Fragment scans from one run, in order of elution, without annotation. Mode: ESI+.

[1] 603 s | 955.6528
mz = [955.652,782.496,783.007];
y = [100,7,5];

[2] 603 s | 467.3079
mz = [467.308,309.277,281.241,133.084,144.077];
y = [100,10,7,7,6];

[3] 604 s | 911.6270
mz = [911.626,177.112];
y = [100,2];

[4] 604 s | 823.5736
mz = [823.574,133.085];
y = [100,3];

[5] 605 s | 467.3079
mz = [467.307,133.086,309.278];
y = [100,11,9];

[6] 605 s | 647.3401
mz = [647.341,527.388,528.403,567.384];
y = [100,4,1,1];

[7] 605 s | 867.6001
mz = [867.600,177.112];
y = [100,1];

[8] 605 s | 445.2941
mz = [445.292];
y = [100];

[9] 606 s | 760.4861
mz = [760.484,184.073,177.111,133.086,691.366,166.089,758.516];
y = [100,9,7,6,6,5,4];

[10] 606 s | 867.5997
mz = [867.601,133.087];
y = [100,1];

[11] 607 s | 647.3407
mz = [647.340,527.387,133.084,177.114,528.395,567.386];
y = [100,4,1,1,1,1];

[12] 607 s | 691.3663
mz = [691.367,571.417];
y = [100,3];

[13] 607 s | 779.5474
mz = [779.549,133.085,184.072];
y = [100,3,3];

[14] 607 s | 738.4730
mz = [738.473,735.521,735.393,736.526,736.398,177.112,144.077,133.084,735.973,184.072,166.089];
y = [100,82,69,67,44,7,5,4,3,3,3];

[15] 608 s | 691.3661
mz = [691.366,571.416,311.293,133.083,377.221];
y = [100,4,2,1,1];

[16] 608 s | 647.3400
mz = [647.340,527.392,133.084];
y = [100,6,2];

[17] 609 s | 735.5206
mz = [735.522,615.443,635.459,221.139,177.110,184.071,133.087];
y = [100,3,2,2,2,2,1];

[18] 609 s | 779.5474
mz = [779.548,133.083,659.466,777.502,184.075];
y = [100,1,1,1,1];

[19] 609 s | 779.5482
mz = [779.549,184.072,694.949,133.085,679.481,677.491];
y = [100,1,1,1,1,1];

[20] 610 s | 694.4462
mz = [694.446,691.495,691.366,692.499,692.368,133.086,177.110,571.418,311.292,166.088,333.191,144.077,377.212,188.102];
y = [100,95,80,63,49,6,6,5,4,4,4,3,2,2];

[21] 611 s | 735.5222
mz = [735.523,184.072,615.443,177.111,133.085];
y = [100,1,1,1,1];

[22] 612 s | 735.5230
mz = [735.523,735.392];
y = [100,12];

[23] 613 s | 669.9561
mz = [283.261,133.086,589.424,177.112,144.076,284.267,221.138,166.089,311.290,590.429,188.104,333.182];
y = [100,68,68,50,35,33,25,23,22,21,20,19];

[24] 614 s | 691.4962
mz = [691.497,691.368];
y = [100,3];

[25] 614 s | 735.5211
mz = [735.522,184.073,650.414,651.427];
y = [100,1,1,1];

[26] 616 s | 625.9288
mz = [283.262,133.086,177.110,144.076,255.231,284.266,311.294,166.089,333.186,221.136,188.103,124.076,97.103,285.265];
y = [100,46,25,21,17,16,15,15,15,11,8,8,8,8];

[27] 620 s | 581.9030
mz = [166.089,133.085,282.277,283.265,311.294,177.112,343.331,144.076];
y = [100,99,98,89,68,58,51,36];

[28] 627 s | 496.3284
mz = [496.327,177.110,166.087,441.207,457.326,494.532];
y = [100,7,5,5,5,5];

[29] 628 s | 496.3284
mz = [496.329,177.113,309.277,166.089,333.182,310.289,375.201];
y = [100,9,9,7,6,5,5];

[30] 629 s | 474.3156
mz = [471.364,472.367,474.315,307.107,251.045,363.168,308.111,377.215];
y = [100,74,53,30,26,13,6,6];

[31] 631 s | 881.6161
mz = [881.617,519.265];
y = [100,2];

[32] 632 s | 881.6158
mz = [881.618,523.368];
y = [100,2];

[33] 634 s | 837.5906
mz = [837.589];
y = [100];

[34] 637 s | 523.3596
mz = [523.360,481.242,311.293,211.092,171.135,199.170];
y = [100,22,8,7,5,4];

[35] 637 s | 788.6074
mz = [184.072,177.112,133.085,788.612];
y = [100,50,44,27];

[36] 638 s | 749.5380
mz = [749.538,133.088];
y = [100,1];

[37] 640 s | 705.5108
mz = [705.512,309.274,184.073,307.261,703.485,321.241,310.282,133.087];
y = [100,2,2,1,1,1,1,1];

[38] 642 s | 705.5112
mz = [705.511,184.073,309.276,307.261,703.505];
y = [100,5,4,3,2];

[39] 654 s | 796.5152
mz = [796.514,144.074,133.085,177.113,166.088,210.116,221.139,377.217,794.034,793.437,794.552,421.239,333.186,455.332];
y = [100,7,6,6,5,4,3,3,3,3,3,3,3,3];

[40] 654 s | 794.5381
mz = [133.085,177.111,377.217,144.076,421.243,166.089,499.367,188.104];
y = [100,83,75,74,65,59,55,52];

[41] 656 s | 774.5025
mz = [774.503,144.077,133.086,166.088,377.210,188.102,421.237,333.188,184.072,177.112,772.020,772.529,283.173,221.137];
y = [100,6,5,4,4,4,3,3,2,2,2,2,2,2];

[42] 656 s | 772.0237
mz = [133.086,177.111,144.076,188.101,221.138,166.089,377.213,314.245,178.116,199.094,232.125,333.189];
y = [100,88,61,54,42,41,39,26,25,22,22,21];

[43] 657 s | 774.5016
mz = [774.502,133.084,166.087,188.100,184.075];
y = [100,9,7,5,5];

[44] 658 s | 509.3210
mz = [508.543,509.653,509.326];
y = [100,49,31];

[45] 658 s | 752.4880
mz = [752.490,177.112,144.077,166.091,184.073,133.086,254.140,421.234,377.221,333.184,463.253,749.527,188.103];
y = [100,6,5,3,3,3,2,2,2,2,2,2,2];

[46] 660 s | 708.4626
mz = [708.463,133.086,144.075,166.088,177.112,311.295,421.235,706.605,309.278,333.189,377.218,419.219,701.391,323.256];
y = [100,4,3,3,3,2,2,2,2,2,2,1,1,1];

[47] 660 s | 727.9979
mz = [133.085,144.076,177.112,421.242,166.088,188.103,221.135,377.210,265.159,311.291,336.252,254.141,525.281];
y = [100,82,64,57,46,40,37,33,28,26,23,23,22];

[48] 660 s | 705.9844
mz = [144.076,133.086,166.091,177.111,703.490,188.102,210.116,377.216,309.279,421.236,221.137,419.225,333.187,323.255];
y = [100,82,79,69,57,45,41,35,32,28,27,27,25,25];

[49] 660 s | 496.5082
mz = [311.293,496.508,312.297,283.262,313.299];
y = [100,42,20,5,3];

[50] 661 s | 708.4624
mz = [708.462,144.077,177.112,133.084,309.277,188.103,166.086,311.295,377.216,705.496,421.243,210.115,184.071,706.498];
y = [100,4,3,3,3,2,2,2,2,1,1,1,1,1];

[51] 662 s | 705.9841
mz = [703.494,133.086,377.212,177.110,188.102,144.075,166.088,221.136,184.072,421.240,289.156,311.293,232.127,333.187];
y = [100,30,29,23,22,19,18,13,13,12,11,11,8,8];

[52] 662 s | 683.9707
mz = [133.085,177.112,144.075,377.210,166.089,188.102,221.136,311.291,421.237,333.189,283.263,210.114,131.068,419.217];
y = [100,73,66,55,55,39,39,33,33,32,25,24,19,18];

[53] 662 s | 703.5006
mz = [703.495,133.086,177.111,166.088,144.075,221.137,184.072,421.239,188.102,377.216,378.215,309.274];
y = [100,20,16,12,12,8,6,6,5,5,5,4];

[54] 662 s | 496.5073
mz = [311.293,496.507,312.296,313.301,283.263];
y = [100,36,21,4,4];

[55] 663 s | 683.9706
mz = [177.111,133.085,144.076,377.216,166.089,188.101,283.262,333.186,421.236,325.271,221.137,124.080,457.317,311.293];
y = [100,76,71,45,42,36,30,27,24,23,19,18,15,14];

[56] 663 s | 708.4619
mz = [708.462,311.291,166.089,144.075,706.456,377.214,309.276,706.508,705.489,310.282,177.110];
y = [100,10,8,7,5,5,5,5,5,4,4];

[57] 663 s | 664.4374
mz = [664.436,133.085,311.293,177.110,144.076,661.477,166.089,297.273,333.192,188.102,662.474,309.283,377.212,210.118];
y = [100,4,3,3,2,2,2,2,2,2,2,2,1,1];

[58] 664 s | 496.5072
mz = [311.294,496.509,312.297,283.260];
y = [100,41,31,9];

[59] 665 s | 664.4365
mz = [664.437,144.076,177.111,133.086,311.293,166.090,661.484,188.101,421.243,377.214,221.136,210.116,333.187,232.129];
y = [100,4,3,3,3,2,2,1,1,1,1,1,1,1];

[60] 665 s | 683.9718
mz = [133.085,144.075,283.262,311.293,177.112,377.215,188.101,325.273];
y = [100,61,60,59,53,52,36,31];

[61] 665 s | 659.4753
mz = [659.470,133.085,177.111,144.077,166.090,377.213,333.187,210.114,188.102,221.139,483.371,421.242,375.199,155.098];
y = [100,41,34,26,19,15,9,9,9,9,9,8,7,6];

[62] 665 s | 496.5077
mz = [311.293,496.506,312.294,283.263];
y = [100,42,28,5];

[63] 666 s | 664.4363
mz = [664.436,144.076,311.294,309.277,177.110,133.086,377.216,662.483,166.088,312.297,297.280,333.184,210.111,421.239];
y = [100,4,3,3,3,2,2,2,2,2,1,1,1,1];

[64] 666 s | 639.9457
mz = [177.112,133.086,166.089,144.077,377.214,188.102,232.126,333.189,210.115,221.136,283.262,421.236,311.291,613.342];
y = [100,98,65,64,60,39,32,32,32,29,28,25,21,21];

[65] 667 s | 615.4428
mz = [615.444,188.102,166.090];
y = [100,3,3];

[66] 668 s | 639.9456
mz = [177.111,133.087,144.076,166.090,283.263,333.188,421.239,281.246,377.216,188.103,124.080,311.292,463.254,221.140];
y = [100,92,61,42,39,39,32,29,29,28,27,27,26,25];

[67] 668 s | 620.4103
mz = [620.410,144.076,166.089,133.085,177.112,377.215,421.237,188.101,613.343,422.240,528.407,333.185,419.228,331.168];
y = [100,4,2,2,2,2,1,1,1,1,1,1,1,1];

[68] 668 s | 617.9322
mz = [133.085,177.111,144.077,615.444,166.089,188.102,419.227,377.215,333.186,421.241,463.250,613.345,221.139,309.188];
y = [100,85,61,51,41,37,25,23,23,22,22,21,18,16];

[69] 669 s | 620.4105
mz = [620.410,144.077,377.215,133.085,166.087,177.114,333.189,471.328,421.239,375.200,134.088,613.342,617.466,221.137];
y = [100,3,3,3,2,2,2,2,2,1,1,1,1,1];

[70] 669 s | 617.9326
mz = [133.085,177.111,144.077,166.090,421.237,188.101,615.439,210.115,377.214,569.310,134.087,613.334,375.197,529.373];
y = [100,79,76,52,52,50,48,35,34,29,24,23,21,21];

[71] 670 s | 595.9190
mz = [144.076,133.086,177.113,166.090,188.101,255.232,421.240,269.247,377.214,333.185,221.138,131.074,569.320,117.094];
y = [100,96,86,73,55,47,45,40,34,29,29,28,25,23];

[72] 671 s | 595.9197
mz = [144.076,133.086,177.111,166.090,377.213,188.104,333.190,421.235,269.246,255.230,221.141,210.114,419.220,471.330];
y = [100,98,76,70,49,38,37,32,28,24,24,20,19,19];

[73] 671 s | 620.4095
mz = [620.409,177.111,166.093,617.451];
y = [100,8,6,4];

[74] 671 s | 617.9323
mz = [133.087,177.111,615.448,144.076,166.090];
y = [100,97,91,55,48];

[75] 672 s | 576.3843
mz = [576.384,133.086,144.076,177.113,166.089,377.213,188.104,569.313,421.240,215.126,221.139,333.189,525.289,375.197];
y = [100,5,4,3,3,3,2,2,2,1,1,1,1,1];

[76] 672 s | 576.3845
mz = [576.384,144.076,133.085,177.111,569.311,166.089,421.237,333.185,377.215,525.294,221.140,188.102,375.201,289.158];
y = [100,3,3,3,2,2,2,2,2,1,1,1,1,1];

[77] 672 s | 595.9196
mz = [177.112,269.247,144.075,133.086,333.184,188.102,255.228,166.088,221.140,377.213,283.259];
y = [100,73,73,70,67,56,45,44,42,39,39];

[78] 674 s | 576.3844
mz = [576.384,133.087,177.113,144.076,421.238,166.089,377.209,333.188,574.415,569.309,525.281,378.221,255.232,573.433];
y = [100,5,3,3,2,2,2,2,2,2,1,1,1,1];

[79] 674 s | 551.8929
mz = [177.113,144.077,133.086,377.213,421.239,221.138,525.285,188.101,166.092,333.186,419.223,513.369,289.163,515.357];
y = [100,75,65,47,30,29,27,26,25,23,22,21,19,19];

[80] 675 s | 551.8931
mz = [144.076,177.111,133.086,333.186,166.089,221.139,377.214,525.284,255.234,188.103,199.166,421.244,199.094,427.299];
y = [100,73,63,34,33,31,27,26,22,21,18,18,17,17];

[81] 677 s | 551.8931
mz = [177.111,133.085,377.216,221.137,255.232,178.116,199.175];
y = [100,87,65,63,63,59,56];

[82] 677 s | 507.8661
mz = [481.261,177.113,133.086,144.075,221.138,102.069];
y = [100,87,86,67,65,51];

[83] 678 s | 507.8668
mz = [133.087,166.090,177.113,144.077,377.214,481.262,421.241,331.166,468.349,239.231,178.116,467.347,465.266,471.323];
y = [100,73,66,55,53,43,29,25,25,24,24,24,21,19];

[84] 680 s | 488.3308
mz = [488.330,481.262,133.086,177.111,144.076];
y = [100,7,7,7,6];

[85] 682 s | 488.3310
mz = [488.331,481.261,377.217];
y = [100,10,5];

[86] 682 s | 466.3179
mz = [466.316];
y = [100];

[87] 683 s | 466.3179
mz = [466.318,437.233];
y = [100,13];

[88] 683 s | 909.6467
mz = [909.648,543.298];
y = [100,2];

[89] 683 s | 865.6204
mz = [865.621];
y = [100];

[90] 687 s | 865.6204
mz = [865.621,309.283];
y = [100,5];

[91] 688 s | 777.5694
mz = [777.570,133.087,184.072,177.110];
y = [100,1,1,1];

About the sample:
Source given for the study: Homo sapiens
Mass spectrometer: maXis
Sample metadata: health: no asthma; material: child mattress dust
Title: Mattress Dust
